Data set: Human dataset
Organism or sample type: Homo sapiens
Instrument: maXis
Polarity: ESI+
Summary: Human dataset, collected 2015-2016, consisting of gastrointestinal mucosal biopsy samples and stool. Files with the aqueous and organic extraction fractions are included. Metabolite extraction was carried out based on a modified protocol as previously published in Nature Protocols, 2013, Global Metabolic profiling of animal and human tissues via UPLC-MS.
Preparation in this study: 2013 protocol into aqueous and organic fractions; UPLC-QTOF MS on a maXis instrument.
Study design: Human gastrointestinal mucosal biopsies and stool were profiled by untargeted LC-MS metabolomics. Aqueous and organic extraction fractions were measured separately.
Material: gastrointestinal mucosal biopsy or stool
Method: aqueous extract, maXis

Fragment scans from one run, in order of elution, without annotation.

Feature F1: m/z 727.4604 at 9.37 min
strong (>30%): 727.459
medium (5-30%): 84.883 98.024 146.062 158.969 175.072 184.074 193.114 194.886 226.145 263.158 275.137 301.138 305.886 315.846 343.128 413.166 436.164 444.347 451.229 465.240 471.762 483.570 487.824 495.532 521.433 542.017 586.929 612.105 642.334 645.215 649.432 652.298 675.219 691.242 716.948

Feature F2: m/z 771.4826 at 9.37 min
strong (>30%): 771.484
medium (5-30%): 131.078 132.130 133.057 159.092 172.073 184.076 217.108 242.857 271.254 273.156 279.125 323.912 339.160 339.214 341.190 355.742 368.138 371.162 412.302 415.732 420.805 428.201 454.206 456.760 457.146 511.019 522.173 601.753 623.051 630.531 633.814 653.384 697.428 716.432 733.182

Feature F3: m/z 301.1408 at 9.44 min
strong (>30%): 121.013 137.010 153.002 299.349
medium (5-30%): 84.999 92.056 104.106 112.997 124.999 130.997 131.092 136.929 138.076 149.047 154.075 154.980 159.191 162.946 171.014 172.977 184.075 186.221 187.080 187.226 192.957 194.978 196.926 203.094 210.967 220.085 221.101 234.900 235.064 237.095 240.231 293.175

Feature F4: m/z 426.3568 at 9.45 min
strong (>30%): 426.356
medium (5-30%): 91.055 97.101 109.097 112.037 113.001 121.106 125.096 135.114 144.102 153.128 160.953 163.142 167.026 173.081 183.016 184.077 200.991 217.959 227.966 242.002 248.245 265.252 266.301 291.133 307.805 309.279 323.226 324.326 325.323 342.238 351.038 365.141 367.284 424.272 424.774

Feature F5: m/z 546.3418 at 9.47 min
strong (>30%): 487.269 488.272
medium (5-30%): 104.104 105.108 146.977 165.090 184.069 240.945 247.203 250.174 269.206 282.023 301.148 308.082 341.299 342.300 440.297 530.368 546.340
weak (<5%): 98.983 134.084 146.916 147.983 176.988 184.109 189.028 209.116 250.737 254.978 258.108 266.131 267.124 269.161 284.160 297.049 390.156

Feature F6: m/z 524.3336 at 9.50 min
strong (>30%): 184.060
medium (5-30%): 104.099 124.991 185.063 341.279 506.322 524.332
weak (<5%): 109.952 110.067 111.108 143.003 154.999 163.002 166.051 186.060 240.078 242.041 253.056 258.089 291.116 299.860 301.115 329.007 341.350 342.286 342.339 354.274 425.145 447.258 507.327

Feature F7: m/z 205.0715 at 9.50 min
strong (>30%): 149.012
medium (5-30%): 85.899 93.024 97.956 101.958 113.035 115.955 117.067 121.018 122.022 139.967 146.957 148.076 148.954 150.013 152.978 159.018 161.095 164.950 164.974 165.970 166.078 166.966 170.955 176.961 178.971 182.893 191.057 192.963 193.961 194.950 196.059 203.127
weak (<5%): 135.970 202.058

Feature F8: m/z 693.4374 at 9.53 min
strong (>30%): 693.437
medium (5-30%): 184.063
weak (<5%): 109.072 120.075 135.089 139.080 146.062 201.074 207.116 210.177 251.096 265.159 276.926 301.121 302.124 324.135 327.065 330.074 341.147 348.966 413.248 422.832 433.075 443.026 453.128 453.162 464.804 524.984 546.338 551.274 573.274 583.086 611.488 633.061 670.770 688.903

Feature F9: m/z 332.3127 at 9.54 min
strong (>30%): 240.255 332.312
medium (5-30%): 91.049 119.080 241.260
weak (<5%): 61.931 92.051 104.060 106.071 112.963 115.958 126.035 135.075 136.100 145.012 147.816 149.014 151.009 154.940 159.026 172.153 186.940 190.986 193.915 194.236 194.829 194.932 212.222 216.921 227.088 252.083 263.163 285.002 314.192 321.179 323.016

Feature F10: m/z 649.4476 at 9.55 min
strong (>30%): 649.449
medium (5-30%): 184.074
weak (<5%): 89.955 97.099 125.013 179.015 185.079 214.949 225.073 228.215 237.141 267.990 279.986 301.146 310.969 319.193 321.937 367.124 371.157 371.219 373.159 375.246 382.128 385.903 394.979 403.039 421.034 426.102 430.298 446.340 461.799 518.275 562.858 585.721 623.870 634.440

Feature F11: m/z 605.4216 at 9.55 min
strong (>30%): 605.423
weak (<5%): 134.086 151.114 163.147 171.123 184.071 207.116 219.900 227.900 232.103 243.120 254.155 284.880 301.139 323.226 329.074 331.219 337.204 337.237 342.310 345.227 381.429 392.329 393.480 399.917 419.127 425.253 441.992 451.144 474.019 507.113 518.048 520.753 537.077 570.438 602.382

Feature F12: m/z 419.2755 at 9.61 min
strong (>30%): 419.275
medium (5-30%): 104.990 109.105 117.959 146.005 146.974 149.018 149.137 156.078 171.068 177.018 181.031 183.226 194.862 196.084 205.959 245.217 264.976 279.946 288.842 289.214 293.136 294.143 315.221 319.193 322.208 331.218 332.193 335.935 338.197 344.197 357.011 359.170
weak (<5%): 133.107 216.181 243.139

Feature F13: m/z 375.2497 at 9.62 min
strong (>30%): 375.250
medium (5-30%): 79.053 90.902 97.101 115.998 130.938 132.102 133.971 134.107 135.121 136.075 143.006 147.052 171.001 175.027 178.003 184.080 185.082 191.984 201.849 204.964 214.096 231.863 247.979 248.097 249.110 254.970 270.878 313.202 315.195 316.224 329.961 335.167 340.339 344.894 352.242

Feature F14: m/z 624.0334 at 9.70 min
strong (>30%): 622.029
medium (5-30%): 477.988 540.004
weak (<5%): 289.943 323.254 331.953 351.959 373.962 393.970 413.977 415.973 455.986 475.992 541.012 558.016 559.017 624.033

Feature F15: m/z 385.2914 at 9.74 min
strong (>30%): 385.293
medium (5-30%): 97.065 106.084 118.993 125.001 136.070 142.939 160.948 175.011 179.084 187.105 194.035 195.070 196.079 199.147 207.064 210.998 216.971 225.121 231.216 254.242 264.113 264.274 279.214 303.236 321.210 322.255 339.219 340.420 353.044 357.224 359.245 361.222 371.866 383.189 383.252

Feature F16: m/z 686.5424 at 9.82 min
strong (>30%): 459.355 460.358
medium (5-30%): 250.178 461.366
weak (<5%): 95.086 111.911 134.088 162.181 167.137 188.098 205.021 219.143 256.035 266.164 281.234 311.263 313.216 327.212 329.138 371.192 377.221 383.183 385.175 387.165 459.258 460.419 463.124 499.132 539.998 593.385 596.517 599.059 602.055 649.321 683.462 686.532

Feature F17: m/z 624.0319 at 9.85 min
strong (>30%): 622.029
medium (5-30%): 540.004
weak (<5%): 269.936 290.926 331.952 351.960 393.970 413.975 415.971 455.986 475.992 477.989 541.009 558.015 624.031

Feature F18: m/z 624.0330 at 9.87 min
strong (>30%): 622.029
medium (5-30%): 477.988 540.005
weak (<5%): 269.936 287.944 289.940 331.953 333.950 351.958 393.970 413.977 415.973 455.986 475.994 478.992 541.007 558.017 624.032

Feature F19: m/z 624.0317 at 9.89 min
strong (>30%): 622.030
medium (5-30%): 477.990 540.005 558.015
weak (<5%): 125.989 274.930 289.940 290.924 329.958 331.953 351.960 393.970 395.961 413.976 415.974 455.986 457.983 475.995 541.009 559.020 624.034

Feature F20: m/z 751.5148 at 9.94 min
strong (>30%): 751.518
medium (5-30%): 146.091 146.977 173.055 184.076 191.772 209.109 223.145 229.051 284.916 324.911 335.254 338.358 339.297 353.250 354.173 355.270 359.162 361.271 385.179 426.287 453.292 456.331 472.108 482.299 483.828 499.283 512.219 525.932 549.069 550.090 577.600 593.947 652.135 674.951 734.383

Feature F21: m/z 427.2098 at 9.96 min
strong (>30%): 142.939 427.207
medium (5-30%): 107.069 109.099 124.997 128.069 134.088 136.059 137.067 142.956 156.991 158.019 176.065 179.034 189.004 192.946 201.042 218.129 255.212 268.046 268.260 279.195 290.026 292.111 315.189 321.246 323.219 325.808 337.116 343.268 357.206 371.182 385.176 386.182 391.959 425.078

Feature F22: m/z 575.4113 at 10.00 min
strong (>30%): 575.413
medium (5-30%): 73.978 141.087 166.090 199.091 210.052 213.158 244.980 259.232 261.937 274.245 281.118 301.137 331.215 344.223 355.878 363.208 366.854 374.773 385.227 395.193 405.113 407.690 437.240 450.262 458.469 461.138 463.942 489.190 489.392 492.744 493.402 494.944 501.066 529.100 540.038

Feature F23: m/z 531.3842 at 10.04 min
strong (>30%): 531.386
medium (5-30%): 133.091 163.149 164.985 175.017 177.082 181.026 189.043 196.082 206.993 207.024 212.051 222.946 228.946 233.136 239.141 241.051 257.047 258.979 261.043 269.910 293.172 302.143 309.201 317.126 331.208 357.161 362.239 369.302 385.184 407.232 447.254 449.256 455.754 471.055 471.236

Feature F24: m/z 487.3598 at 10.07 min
strong (>30%): 487.361
medium (5-30%): 105.031 107.071 128.982 133.087 142.017 144.085 145.017 145.070 154.928 158.984 177.156 184.884 196.129 199.093 201.053 203.034 205.001 225.127 228.023 241.032 261.229 270.910 282.957 284.802 313.206 321.242 340.218 346.028 349.215 356.185 400.044 414.412 422.230 427.205 428.201

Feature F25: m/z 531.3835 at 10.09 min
strong (>30%): 531.386
medium (5-30%): 129.115 138.004 142.937 151.095 169.052 181.152 186.968 189.015 190.091 212.051 236.915 247.057 263.202 265.053 274.044 285.094 287.981 319.186 349.078 357.142 358.951 359.253 367.193 377.016 394.095 394.419 395.169 398.813 412.310 451.199 453.245 456.144 471.238 482.823 498.382

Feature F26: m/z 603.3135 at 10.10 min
strong (>30%): 603.311
medium (5-30%): 117.094 121.099 144.080 145.813 152.056 155.010 158.121 159.017 177.095 178.989 188.098 189.004 189.034 211.097 211.189 226.157 242.987 245.086 261.046 266.171 298.255 329.110 341.305 347.253 357.883 367.814 454.172 461.065 465.214 471.245 472.246 479.396 482.557 483.368 512.008

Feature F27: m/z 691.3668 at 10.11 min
strong (>30%): 691.365
medium (5-30%): 136.060 141.097 142.152 153.105 168.971 184.072 207.107 221.083 226.202 252.096 277.099 317.247 339.291 351.194 365.329 367.242 407.256 421.213 453.118 465.810 467.068 467.201 471.223 474.261 482.251 494.798 499.589 524.033 527.378 539.322 572.705 578.255 590.439 618.307 671.922

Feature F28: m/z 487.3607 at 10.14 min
strong (>30%): 487.358
medium (5-30%): 122.061 133.975 139.113 142.947 192.866 195.114 196.006 197.015 205.033 211.172 232.933 235.019 245.983 257.915 260.154 280.072 289.958 301.138 302.983 304.736 307.111 310.878 326.806 349.275 353.239 391.335 395.797 443.246 460.715 462.192 468.405 469.188 477.227 485.241 485.346

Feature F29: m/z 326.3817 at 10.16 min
strong (>30%): 186.222 326.381
medium (5-30%): 187.225
weak (<5%): 184.206

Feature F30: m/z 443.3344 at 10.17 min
strong (>30%): 443.332
medium (5-30%): 98.982 131.085 133.025 146.972 152.015 168.037 172.032 172.089 174.796 196.931 203.065 212.060 213.846 223.006 251.996 253.171 285.242 287.246 290.784 290.879 313.875 322.808 324.915 325.199 327.752 337.192 340.215 341.169 341.253 342.871 351.325 359.818 384.178 411.951 441.323

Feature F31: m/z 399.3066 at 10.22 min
strong (>30%): 399.304
medium (5-30%): 107.076 111.049 116.967 117.958 119.955 126.965 154.014 154.929 159.012 159.077 172.987 184.836 185.133 229.921 241.947 245.908 245.935 253.092 255.113 268.928 269.101 269.936 270.979 287.944 304.133 311.141 331.960 337.201 343.231 347.991 355.941 357.221 360.173 389.978 394.976

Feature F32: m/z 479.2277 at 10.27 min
strong (>30%): 479.227
weak (<5%): 96.091 117.956 121.009 148.974 161.087 183.009 190.095 191.136 192.008 212.146 244.812 249.138 251.191 260.061 265.273 308.115 313.214 317.084 321.178 324.768 328.111 333.008 339.368 351.332 353.063 357.947 361.279 382.937 384.206 395.742 400.999 429.111 431.164 434.253 444.389

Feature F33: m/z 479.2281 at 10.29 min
strong (>30%): 479.228
weak (<5%): 111.078 140.137 142.935 147.047 149.045 153.031 154.976 157.023 174.988 175.145 177.126 179.976 213.094 219.048 243.852 251.053 252.937 265.869 283.800 288.950 298.945 325.026 338.201 352.697 354.667 354.978 359.079 362.122 369.279 378.098 379.258 385.840 402.206 427.872 441.244

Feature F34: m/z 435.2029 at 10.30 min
strong (>30%): 435.203
medium (5-30%): 169.024
weak (<5%): 93.073 107.057 112.999 128.089 137.092 147.049 149.088 152.876 155.006 166.087 168.091 169.046 172.995 175.035 181.029 184.066 201.042 207.058 221.914 223.098 229.870 251.072 263.135 300.987 312.386 312.885 313.153 313.199 343.220 373.846 386.184 420.377 431.655 433.139

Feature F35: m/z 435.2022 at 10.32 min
strong (>30%): 435.202
weak (<5%): 94.985 114.917 115.964 139.085 166.077 169.025 169.986 170.904 171.144 177.161 184.075 189.163 195.067 198.998 210.198 211.062 216.874 225.064 240.240 247.082 269.117 277.106 287.155 298.873 308.974 312.696 329.369 359.196 359.328 385.149 387.904 393.290 410.242 419.147 421.001

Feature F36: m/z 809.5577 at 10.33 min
strong (>30%): 184.073 809.556
medium (5-30%): 113.103 144.073 152.054 175.090 186.089 197.012 237.987 250.081 252.141 274.996 294.143 337.777 354.244 364.266 367.189 421.270 442.271 494.352 572.790 592.761 602.367 638.095 639.205 656.091 666.231 671.377 697.948 734.609 736.491 780.017 794.526 795.599 806.562 807.557

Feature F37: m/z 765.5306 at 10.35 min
strong (>30%): 765.531
medium (5-30%): 184.074
weak (<5%): 105.110 121.086 129.104 159.102 167.083 169.135 185.090 199.108 202.114 275.276 285.175 323.194 328.166 329.000 329.200 355.949 385.185 403.151 410.738 415.708 418.110 421.201 431.280 434.050 456.000 464.841 496.294 520.064 563.075 564.307 671.243 701.265 763.345 763.622

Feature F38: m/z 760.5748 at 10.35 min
strong (>30%): 184.073
medium (5-30%): 115.043 120.088 123.058 124.998 125.095 133.085 156.961 170.100 185.068 247.250 265.164 310.104 310.976 317.905 335.113 344.219 345.116 367.029 493.045 496.555 509.300 519.139 628.222 660.334 706.386 758.570
weak (<5%): 110.072 123.082 138.062 146.977 210.970 329.359 425.081 644.324 656.182

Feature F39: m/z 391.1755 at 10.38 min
strong (>30%): 391.175
medium (5-30%): 128.964 149.025 151.041 161.014 169.059 171.016 176.984 177.018 189.133 209.854 218.003 231.812 234.081 250.172 267.164 270.041 276.944 285.180 286.178 289.173 291.154 303.185 304.178 311.162 318.015 318.203 321.192 333.269 347.183 347.257 348.206 363.208 383.416 389.033 389.378

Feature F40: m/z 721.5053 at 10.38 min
strong (>30%): 721.508
medium (5-30%): 184.074
weak (<5%): 110.079 129.096 132.102 142.935 168.107 185.082 203.122 208.121 219.155 222.009 226.977 265.157 267.169 285.170 285.212 298.097 303.053 303.187 319.296 325.130 327.162 346.746 355.780 356.009 356.136 367.180 367.205 425.914 452.243 478.061 487.152 525.187 537.648 704.834
